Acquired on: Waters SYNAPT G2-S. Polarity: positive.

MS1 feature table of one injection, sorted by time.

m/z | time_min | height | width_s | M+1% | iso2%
219.054 | 8.13 | 3.6e2 | 30 | - | -
384.268 | 8.13 | 3.0e2 | 8 | - | -
251.126 | 8.13 | 2.7e2 | 16 | - | -
171.115 | 8.13 | 1.7e2 | 18 | - | -
311.202 | 8.13 | 1.3e2 | 16 | - | -
271.114 | 8.15 | 3.6e2 | 15 | - | -
102.948 | 8.17 | 1.5e2 | 13 | - | -
90.970 | 8.17 | 1.1e2 | 9 | - | -
153.087 | 8.22 | 3.3e2 | 12 | - | -
236.937 | 8.22 | 2.7e2 | 20 | - | -
265.140 | 8.22 | 2.0e2 | 12 | - | -
287.148 | 8.22 | 1.6e2 | 9 | - | -
114.964 | 8.24 | 3.7e2 | 67 | - | -
347.175 | 8.24 | 3.0e2 | 9 | - | -
105.947 | 8.24 | 2.3e2 | 50 | - | -
222.958 | 8.24 | 2.2e2 | 16 | - | -
279.159 | 8.24 | 1.8e2 | 10 | - | -
131.924 | 8.24 | 1.3e2 | 13 | - | -
284.295 | 8.26 | 4.6e2 | 14 | - | -
345.192 | 8.26 | 3.1e2 | 26 | - | -
175.128 | 8.26 | 2.8e2 | 7 | - | -
235.042 | 8.26 | 2.6e2 | 12 | - | -
118.080 | 8.26 | 2.1e2 | 15 | - | -
117.085 | 8.26 | 1.9e2 | 7 | - | -
143.954 | 8.26 | 1.7e2 | 21 | - | -
413.273 | 8.28 | 3.7e2 | 51 | - | -
119.079 | 8.28 | 2.1e2 | 15 | - | -
158.090 | 8.28 | 1.7e2 | 10 | - | -
97.985 | 8.28 | 1.5e2 | 20 | - | -
279.156 | 8.30 | 3.1e2 | 7 | - | -
98.978 | 8.30 | 2.9e2 | 14 | - | -
140.989 | 8.30 | 2.9e2 | 34 | - | -
230.888 | 8.30 | 2.4e2 | 27 | - | -
162.086 | 8.30 | 2.3e2 | 11 | - | -
143.976 | 8.30 | 1.6e2 | 11 | - | -
312.327 | 8.32 | 3.9e2 | 15 | - | -
145.030 | 8.32 | 2.8e2 | 21 | - | -
199.146 | 8.32 | 2.3e2 | 30 | - | -
240.089 | 8.32 | 2.3e2 | 11 | - | -
169.044 | 8.34 | 2.5e2 | 13 | - | -
111.962 | 8.34 | 1.8e2 | 28 | - | -
239.121 | 8.34 | 1.7e2 | 16 | - | -
161.054 | 8.35 | 3.2e2 | 14 | - | -
255.156 | 8.35 | 2.9e2 | 19 | - | -
95.967 | 8.35 | 1.8e2 | 20 | - | -
317.048 | 8.35 | 1.8e2 | 7 | - | -
138.967 | 8.35 | 1.6e2 | 15 | - | -
418.286 | 8.37 | 4.3e2 | 13 | - | -
241.884 | 8.37 | 1.5e2 | 11 | - | -
195.908 | 8.41 | 4.6e2 | 51 | - | -
131.944 | 8.41 | 2.7e2 | 49 | - | -
135.986 | 8.41 | 2.2e2 | 17 | - | -
111.038 | 8.41 | 2.2e2 | 14 | - | -
172.129 | 8.41 | 2.1e2 | 30 | - | -
296.016 | 8.41 | 1.8e2 | 13 | - | -
414.276 | 8.41 | 1.7e2 | 13 | - | -
114.960 | 8.44 | 3.2e2 | 13 | - | -
140.062 | 8.44 | 3.0e2 | 14 | - | -
118.021 | 8.44 | 2.5e2 | 8 | - | -
217.953 | 8.44 | 2.3e2 | 23 | - | -
163.070 | 8.49 | 4.6e2 | 8 | - | -
91.048 | 8.49 | 2.5e2 | 53 | - | -
383.265 | 8.49 | 1.9e2 | 34 | - | -
268.021 | 8.49 | 1.9e2 | 25 | - | -
110.002 | 8.49 | 1.5e2 | 18 | - | -
199.143 | 8.52 | 2.1e2 | 14 | - | -
114.085 | 8.52 | 1.8e2 | 17 | - | -
127.974 | 8.52 | 1.8e2 | 35 | - | -
151.917 | 8.56 | 3.7e2 | 10 | - | -
255.122 | 8.56 | 3.2e2 | 20 | - | -
143.953 | 8.56 | 2.4e2 | 13 | - | -
293.174 | 8.56 | 2.3e2 | 14 | - | -
156.885 | 8.56 | 1.2e2 | 20 | - | -
172.990 | 8.58 | 3.5e2 | 11 | - | -
161.008 | 8.58 | 2.3e2 | 29 | - | -
177.087 | 8.58 | 2.1e2 | 18 | - | -
193.102 | 8.58 | 1.3e2 | 11 | - | -
133.926 | 8.58 | 1.2e2 | 16 | - | -
127.026 | 8.63 | 4.6e2 | 16 | - | -
218.152 | 8.63 | 1.9e2 | 27 | - | -
112.961 | 8.63 | 1.6e2 | 29 | - | -
251.018 | 8.66 | 4.0e2 | 33 | - | -
219.051 | 8.66 | 3.5e2 | 29 | - | -
175.107 | 8.66 | 2.9e2 | 14 | - | -
89.933 | 8.68 | 4.1e2 | 35 | - | -
265.140 | 8.68 | 3.2e2 | 17 | - | -
429.251 | 8.68 | 2.2e2 | 10 | - | -
209.112 | 8.68 | 1.8e2 | 5 | - | -
192.946 | 8.70 | 3.1e2 | 12 | - | -
269.137 | 8.70 | 2.1e2 | 33 | - | -
201.884 | 8.70 | 1.9e2 | 32 | - | -
179.084 | 8.72 | 4.1e2 | 12 | - | -
192.143 | 8.72 | 2.6e2 | 11 | - | -
231.098 | 8.72 | 1.4e2 | 20 | - | -
159.056 | 8.72 | 1.4e2 | 13 | - | -
179.061 | 8.74 | 4.2e2 | 26 | - | -
172.972 | 8.74 | 3.4e2 | 24 | - | -
213.885 | 8.74 | 1.6e2 | 14 | - | -
163.034 | 8.74 | 1.5e2 | 10 | - | -
236.936 | 8.77 | 3.5e2 | 7 | - | -
329.160 | 8.77 | 3.5e2 | 17 | - | -
227.126 | 8.77 | 1.4e2 | 11 | - | -
101.054 | 8.80 | 4.1e2 | 6 | - | -
276.198 | 8.80 | 1.8e2 | 23 | - | -
267.063 | 8.80 | 1.8e2 | 11 | - | -
279.158 | 8.80 | 1.6e2 | 23 | - | -
296.018 | 8.85 | 2.6e2 | 17 | - | -
243.156 | 8.85 | 2.5e2 | 19 | - | -
218.107 | 8.85 | 2.5e2 | 21 | - | -
236.168 | 8.87 | 3.5e2 | 16 | - | -
357.174 | 8.87 | 3.3e2 | 15 | - | -
219.054 | 8.87 | 3.2e2 | 7 | - | -
388.311 | 8.87 | 2.7e2 | 13 | - | -
199.146 | 8.87 | 2.4e2 | 47 | - | -
231.119 | 8.87 | 2.0e2 | 12 | - | -
261.146 | 8.87 | 1.8e2 | 19 | - | -
383.155 | 8.89 | 3.0e2 | 15 | - | -
284.236 | 8.89 | 2.9e2 | 31 | - | -
118.081 | 8.89 | 1.8e2 | 12 | - | -
176.103 | 8.89 | 1.5e2 | 20 | - | -
166.091 | 8.89 | 1.2e2 | 13 | - | -
87.998 | 8.91 | 2.5e2 | 12 | - | -
78.992 | 8.91 | 2.4e2 | 14 | - | -
121.096 | 8.91 | 1.8e2 | 11 | - | -
277.102 | 8.91 | 1.5e2 | 6 | - | -
217.954 | 8.93 | 3.8e2 | 6 | - | -
201.107 | 8.93 | 2.7e2 | 10 | - | -
255.155 | 8.93 | 2.1e2 | 18 | - | -
285.299 | 8.93 | 1.8e2 | 9 | - | -
167.913 | 8.93 | 1.5e2 | 25 | - | -
149.056 | 8.96 | 4.1e2 | 9 | - | -
312.329 | 8.96 | 3.4e2 | 8 | - | -
161.073 | 8.96 | 3.2e2 | 34 | - | -
239.124 | 8.96 | 2.9e2 | 11 | - | -
105.063 | 8.96 | 2.2e2 | 12 | - | -
177.086 | 8.96 | 1.9e2 | 19 | - | -
135.986 | 8.96 | 1.6e2 | 26 | - | -
174.146 | 8.98 | 4.1e2 | 10 | - | -
118.020 | 8.98 | 3.9e2 | 6 | - | -
109.095 | 8.98 | 2.8e2 | 16 | - | -
241.881 | 8.98 | 2.5e2 | 8 | - | -
119.079 | 8.98 | 2.2e2 | 30 | - | -
135.112 | 8.98 | 1.9e2 | 34 | - | -
317.050 | 9.00 | 3.6e2 | 20 | - | -
192.945 | 9.00 | 3.3e2 | 25 | - | -
151.917 | 9.00 | 3.3e2 | 9 | - | -
181.102 | 9.00 | 3.2e2 | 9 | - | -
192.142 | 9.00 | 3.0e2 | 15 | - | -
155.065 | 9.00 | 2.5e2 | 32 | - | -
219.050 | 9.00 | 2.5e2 | 11 | - | -
221.113 | 9.00 | 1.8e2 | 25 | - | -
209.113 | 9.05 | 2.8e2 | 19 | - | -
309.209 | 9.05 | 2.7e2 | 6 | - | -
471.233 | 9.06 | 4.1e2 | 5 | - | -
487.207 | 9.06 | 3.0e2 | 5 | - | -
111.962 | 9.06 | 2.3e2 | 18 | - | -
249.145 | 9.06 | 2.3e2 | 13 | - | -
138.966 | 9.06 | 2.0e2 | 13 | - | -
195.134 | 9.06 | 1.8e2 | 14 | - | -
177.123 | 9.08 | 3.9e2 | 20 | - | -
97.985 | 9.08 | 1.9e2 | 48 | - | -
195.911 | 9.09 | 3.4e2 | 4 | - | -
170.093 | 9.09 | 3.4e2 | 21 | - | -
204.135 | 9.09 | 2.4e2 | 9 | - | -
233.116 | 9.09 | 1.8e2 | 14 | - | -
218.864 | 9.09 | 1.7e2 | 4 | - | -
181.081 | 9.09 | 1.5e2 | 8 | - | -
184.881 | 9.11 | 4.8e2 | 19 | - | -
277.140 | 9.11 | 2.7e2 | 11 | - | -
172.127 | 9.11 | 2.4e2 | 20 | - | -
208.939 | 9.11 | 1.9e2 | 8 | - | -
230.889 | 9.12 | 4.0e2 | 12 | - | -
156.037 | 9.12 | 3.2e2 | 30 | - | -
193.119 | 9.12 | 3.0e2 | 33 | - | -
237.146 | 9.12 | 2.9e2 | 4 | - | -
189.086 | 9.12 | 2.5e2 | 8 | - | -
329.197 | 9.12 | 2.5e2 | 21 | - | -
127.973 | 9.12 | 2.4e2 | 14 | - | -
114.085 | 9.12 | 2.1e2 | 18 | - | -
163.143 | 9.12 | 2.0e2 | 7 | - | -
161.007 | 9.12 | 1.7e2 | 5 | - | -
331.214 | 9.14 | 2.7e2 | 52 | - | -
302.079 | 9.14 | 2.3e2 | 18 | - | -
131.945 | 9.14 | 2.2e2 | 8 | - | -
301.199 | 9.14 | 1.9e2 | 5 | - | -
163.106 | 9.14 | 1.7e2 | 29 | - | -
169.083 | 9.14 | 1.3e2 | 7 | - | -
225.107 | 9.15 | 4.7e2 | 5 | - | -
144.132 | 9.15 | 3.6e2 | 6 | - | -
269.135 | 9.15 | 2.5e2 | 8 | - | -
172.973 | 9.15 | 2.2e2 | 18 | - | -
312.330 | 9.17 | 3.6e2 | 14 | - | -
135.075 | 9.17 | 3.3e2 | 12 | - | -
291.156 | 9.17 | 3.2e2 | 17 | - | -
293.111 | 9.17 | 2.7e2 | 14 | - | -
138.984 | 9.17 | 2.2e2 | 8 | - | -
236.162 | 9.18 | 4.1e2 | 11 | - | -
209.151 | 9.18 | 3.7e2 | 19 | - | -
146.974 | 9.18 | 3.1e2 | 5 | - | -
149.053 | 9.18 | 2.9e2 | 14 | - | -
349.201 | 9.18 | 2.5e2 | 10 | - | -
232.987 | 9.18 | 1.6e2 | 9 | - | -
218.153 | 9.18 | 9.0e1 | 9 | - | -
292.946 | 9.20 | 3.9e2 | 8 | - | -
149.018 | 9.20 | 3.2e2 | 15 | - | -
425.318 | 9.20 | 2.6e2 | 11 | - | -
137.091 | 9.20 | 2.0e2 | 16 | - | -
236.937 | 9.20 | 2.0e2 | 9 | - | -
225.041 | 9.22 | 4.3e2 | 8 | - | -
301.204 | 9.22 | 4.2e2 | 6 | - | -
447.305 | 9.22 | 3.3e2 | 8 | - | -
415.241 | 9.22 | 3.1e2 | 6 | - | -
116.970 | 9.22 | 3.0e2 | 35 | - | -
163.033 | 9.22 | 2.9e2 | 8 | - | -
88.995 | 9.26 | 2.5e2 | 14 | - | -
179.063 | 9.26 | 2.4e2 | 16 | - | -
97.955 | 9.26 | 1.7e2 | 16 | - | -
251.124 | 9.26 | 1.6e2 | 12 | - | -
194.113 | 9.28 | 4.2e2 | 27 | - | -
350.260 | 9.28 | 3.2e2 | 27 | - | -
145.030 | 9.28 | 2.1e2 | 34 | - | -
161.127 | 9.28 | 1.5e2 | 6 | - | -
243.883 | 9.28 | 1.4e2 | 15 | - | -
158.956 | 9.29 | 2.7e2 | 12 | - | -
87.997 | 9.29 | 2.0e2 | 14 | - | -
205.119 | 9.29 | 1.6e2 | 5 | - | -
239.123 | 9.29 | 1.5e2 | 14 | - | -
114.965 | 9.31 | 3.4e2 | 5 | - | -
284.240 | 9.31 | 2.4e2 | 17 | - | -
121.095 | 9.31 | 2.0e2 | 14 | - | -
175.071 | 9.31 | 1.8e2 | 11 | - | -
367.269 | 9.31 | 1.8e2 | 13 | - | -
313.158 | 9.31 | 1.5e2 | 12 | - | -
222.125 | 9.32 | 1.8e2 | 6 | - | -
172.127 | 9.32 | 1.6e2 | 4 | - | -
158.090 | 9.32 | 1.5e2 | 19 | - | -
138.967 | 9.32 | 1.4e2 | 10 | - | -
308.209 | 9.34 | 4.2e2 | 13 | - | -
191.937 | 9.34 | 2.9e2 | 11 | - | -
197.912 | 9.34 | 1.9e2 | 15 | - | -
195.137 | 9.34 | 1.9e2 | 12 | - | -
151.918 | 9.34 | 1.5e2 | 10 | - | -
351.244 | 9.35 | 2.5e2 | 8 | - | -
185.111 | 9.35 | 2.3e2 | 95 | - | -
236.165 | 9.37 | 4.1e2 | 26 | - | -
257.172 | 9.37 | 4.0e2 | 12 | - | -
101.053 | 9.37 | 3.8e2 | 10 | - | -
149.128 | 9.37 | 2.7e2 | 13 | - | -
95.079 | 9.39 | 1.7e2 | 17 | - | -
201.884 | 9.42 | 3.4e2 | 11 | - | -
101.958 | 9.42 | 2.4e2 | 24 | - | -
181.103 | 9.42 | 2.2e2 | 26 | - | -
467.178 | 9.42 | 1.9e2 | 10 | - | -
221.151 | 9.42 | 1.8e2 | 25 | - | -
220.203 | 9.47 | 2.5e2 | 14 | - | -
281.100 | 9.47 | 2.4e2 | 24 | - | -
179.139 | 9.47 | 2.3e2 | 10 | - | -
135.112 | 9.47 | 1.9e2 | 15 | - | -
203.104 | 9.47 | 1.9e2 | 14 | - | -
123.074 | 9.47 | 1.7e2 | 21 | - | -
116.969 | 9.50 | 3.2e2 | 39 | - | -
159.112 | 9.50 | 2.5e2 | 17 | - | -
251.161 | 9.50 | 2.2e2 | 39 | - | -
267.193 | 9.50 | 2.1e2 | 17 | - | -
77.032 | 9.50 | 2.1e2 | 12 | - | -
122.091 | 9.50 | 1.4e2 | 15 | - | -
284.238 | 9.52 | 3.5e2 | 25 | - | -
97.955 | 9.52 | 2.7e2 | 16 | - | -
323.085 | 9.52 | 2.1e2 | 19 | - | -
112.960 | 9.52 | 1.8e2 | 25 | - | -
78.992 | 9.52 | 1.8e2 | 19 | - | -
218.927 | 9.52 | 1.4e2 | 13 | - | -
105.063 | 9.54 | 2.7e2 | 17 | - | -
219.052 | 9.54 | 2.6e2 | 48 | - | -
230.142 | 9.54 | 2.1e2 | 13 | - | -
257.138 | 9.54 | 2.0e2 | 9 | - | -
140.990 | 9.56 | 4.2e2 | 33 | - | -
174.144 | 9.56 | 3.4e2 | 14 | - | -
181.104 | 9.56 | 2.6e2 | 15 | - | -
127.973 | 9.56 | 1.9e2 | 16 | - | -
239.159 | 9.56 | 1.9e2 | 13 | - | -
225.908 | 9.56 | 1.6e2 | 11 | - | -
371.209 | 9.60 | 3.9e2 | 10 | - | -
145.030 | 9.60 | 3.1e2 | 13 | - | -
318.154 | 9.60 | 2.8e2 | 9 | - | -
143.975 | 9.60 | 2.3e2 | 19 | - | -
265.180 | 9.60 | 1.9e2 | 9 | - | -
109.070 | 9.60 | 1.3e2 | 13 | - | -
313.166 | 9.62 | 2.0e2 | 25 | - | -
174.124 | 9.62 | 1.3e2 | 10 | - | -
155.066 | 9.64 | 3.1e2 | 17 | - | -
191.101 | 9.64 | 2.7e2 | 9 | - | -
163.034 | 9.64 | 2.2e2 | 34 | - | -
118.080 | 9.64 | 2.1e2 | 12 | - | -
268.911 | 9.64 | 1.8e2 | 19 | - | -
97.985 | 9.69 | 2.3e2 | 22 | - | -
225.109 | 9.69 | 1.2e2 | 10 | - | -
309.210 | 9.71 | 4.2e2 | 9 | - | -
175.144 | 9.71 | 4.1e2 | 9 | - | -
92.960 | 9.71 | 3.3e2 | 19 | - | -
211.166 | 9.71 | 3.2e2 | 9 | - | -
195.076 | 9.71 | 2.1e2 | 11 | - | -
290.856 | 9.71 | 2.0e2 | 11 | - | -
266.150 | 9.73 | 4.6e2 | 7 | - | -
114.085 | 9.73 | 2.4e2 | 17 | - | -
507.271 | 9.73 | 2.3e2 | 6 | - | -
111.038 | 9.73 | 2.1e2 | 11 | - | -
130.059 | 9.73 | 1.2e2 | 9 | - | -
211.128 | 9.75 | 4.4e2 | 9 | - | -
228.195 | 9.75 | 4.2e2 | 9 | - | -
102.948 | 9.75 | 4.2e2 | 22 | - | -
119.042 | 9.75 | 3.7e2 | 6 | - | -
207.134 | 9.75 | 3.4e2 | 22 | - | -
235.129 | 9.75 | 3.0e2 | 30 | - | -
183.092 | 9.75 | 2.8e2 | 11 | - | -
299.109 | 9.75 | 2.7e2 | 20 | - | -
281.176 | 9.75 | 1.9e2 | 9 | - | -
349.134 | 9.75 | 1.7e2 | 6 | - | -
149.127 | 9.75 | 1.7e2 | 10 | - | -
101.958 | 9.76 | 3.0e2 | 13 | - | -
203.102 | 9.76 | 2.5e2 | 8 | - | -
196.884 | 9.76 | 2.1e2 | 7 | - | -
384.270 | 9.76 | 1.5e2 | 5 | - | -
240.091 | 9.76 | 1.2e2 | 17 | - | -
81.063 | 9.78 | 3.0e2 | 6 | - | -
119.079 | 9.78 | 3.0e2 | 28 | - | -
295.195 | 9.78 | 2.9e2 | 16 | - | -
158.092 | 9.78 | 2.2e2 | 14 | - | -
307.193 | 9.78 | 2.1e2 | 5 | - | -
143.954 | 9.79 | 4.3e2 | 5 | - | -
133.095 | 9.79 | 3.8e2 | 25 | - | -
181.154 | 9.79 | 2.9e2 | 8 | - | -
237.146 | 9.79 | 2.5e2 | 15 | - | -
147.111 | 9.79 | 2.0e2 | 14 | - | -
163.144 | 9.79 | 1.8e2 | 29 | - | -
236.169 | 9.81 | 3.0e2 | 16 | - | -
232.888 | 9.81 | 2.6e2 | 12 | - | -
125.090 | 9.81 | 2.4e2 | 9 | - | -
111.962 | 9.81 | 2.3e2 | 31 | - | -
91.047 | 9.81 | 2.1e2 | 24 | - | -
297.169 | 9.81 | 2.0e2 | 12 | - | -
309.205 | 9.81 | 1.9e2 | 8 | - | -
234.220 | 9.81 | 1.8e2 | 9 | - | -
279.158 | 9.81 | 1.7e2 | 19 | - | -
175.108 | 9.81 | 1.5e2 | 12 | - | -
91.022 | 9.81 | 1.4e2 | 10 | - | -
194.114 | 9.84 | 4.5e2 | 15 | - | -
197.125 | 9.84 | 3.2e2 | 13 | - | -
191.937 | 9.84 | 2.3e2 | 25 | - | -
167.102 | 9.84 | 2.2e2 | 15 | - | -
173.091 | 9.84 | 1.9e2 | 22 | - | -
213.884 | 9.84 | 1.9e2 | 9 | - | -
114.960 | 9.84 | 1.8e2 | 9 | - | -
226.179 | 9.84 | 1.2e2 | 19 | - | -
311.165 | 9.84 | 1.1e2 | 11 | - | -
142.974 | 9.89 | 2.4e2 | 10 | - | -
271.087 | 9.89 | 1.8e2 | 8 | - | -
135.987 | 9.89 | 1.8e2 | 11 | - | -
131.945 | 9.89 | 1.6e2 | 9 | - | -
97.956 | 9.91 | 4.1e2 | 11 | - | -
279.232 | 9.91 | 3.5e2 | 16 | - | -
251.125 | 9.91 | 3.3e2 | 14 | - | -
281.172 | 9.91 | 2.7e2 | 8 | - | -
345.206 | 9.91 | 2.4e2 | 9 | - | -
293.110 | 9.91 | 2.2e2 | 19 | - | -
429.248 | 9.91 | 2.1e2 | 27 | - | -
313.201 | 9.91 | 1.9e2 | 12 | - | -
371.189 | 9.91 | 1.6e2 | 6 | - | -
200.234 | 9.92 | 4.7e2 | 6 | - | -
397.172 | 9.92 | 4.6e2 | 6 | - | -
173.128 | 9.92 | 2.2e2 | 38 | - | -
199.177 | 9.92 | 1.7e2 | 10 | - | -
230.138 | 9.92 | 1.5e2 | 13 | - | -
189.159 | 9.94 | 2.5e2 | 17 | - | -
179.102 | 9.94 | 2.4e2 | 15 | - | -
145.096 | 9.94 | 1.7e2 | 6 | - | -
313.332 | 9.94 | 1.4e2 | 9 | - | -
284.295 | 9.96 | 4.3e2 | 16 | - | -
214.916 | 9.96 | 3.4e2 | 41 | - | -
196.883 | 9.96 | 1.9e2 | 6 | - | -
133.058 | 9.98 | 4.4e2 | 6 | - | -
195.134 | 9.98 | 4.0e2 | 5 | - | -
386.294 | 9.98 | 3.9e2 | 5 | - | -
287.110 | 9.98 | 2.3e2 | 6 | - | -
341.201 | 9.98 | 2.3e2 | 16 | - | -
277.143 | 9.98 | 1.8e2 | 5 | - | -
309.169 | 9.98 | 1.7e2 | 19 | - | -
172.129 | 9.99 | 2.5e2 | 16 | - | -
315.216 | 9.99 | 2.3e2 | 6 | - | -
249.147 | 9.99 | 2.2e2 | 19 | - | -
347.102 | 9.99 | 2.0e2 | 5 | - | -
181.929 | 9.99 | 1.9e2 | 11 | - | -
229.121 | 9.99 | 1.7e2 | 17 | - | -
140.982 | 9.99 | 1.5e2 | 11 | - | -
102.006 | 10.00 | 1.9e2 | 10 | - | -
180.076 | 10.00 | 1.5e2 | 5 | - | -
248.237 | 10.00 | 1.5e2 | 14 | - | -
182.130 | 10.00 | 1.4e2 | 11 | - | -
233.074 | 10.02 | 4.2e2 | 21 | - | -
140.991 | 10.02 | 3.8e2 | 42 | - | -
